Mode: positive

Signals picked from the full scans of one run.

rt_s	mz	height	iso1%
84	420.0	5.2e5	39
90	432.2	9.3e5	32
93	404.1	6.3e6	23
93	387.2	7.1e5	35
93	789.6	6.6e5	45
126	479.3	4.4e5	-
135	462.8	4.9e5	-
138	553.9	1.3e6	-
138	511.3	9.5e5	49
138	609.5	4.9e5	-
140	612.2	9.1e5	-
140	555.9	5.0e5	-
140	481.9	4.3e5	-
143	637.4	6.0e5	56
143	592.9	5.5e5	50
143	553.1	4.7e5	-
143	536.4	4.4e5	-
146	555.0	6.8e5	-
146	628.0	5.2e5	-
146	549.8	4.5e5	-
149	654.2	1.2e6	42
149	611.2	1.1e6	-
149	479.9	1.1e6	50
152	610.2	1.7e6	-
152	591.1	9.3e5	51
152	550.8	9.2e5	41
152	613.2	7.7e5	49
152	684.2	4.7e5	-
152	539.4	4.3e5	-
161	565.3	4.2e5	-
163	537.3	1.3e6	47
163	578.8	4.4e5	-
166	361.2	7.0e5	-
166	620.5	6.4e5	58
168	576.6	1.4e6	34
168	532.4	9.0e5	33
168	664.5	6.3e5	48
168	488.4	5.2e5	41
171	563.3	6.4e5	55
191	405.9	9.7e5	-
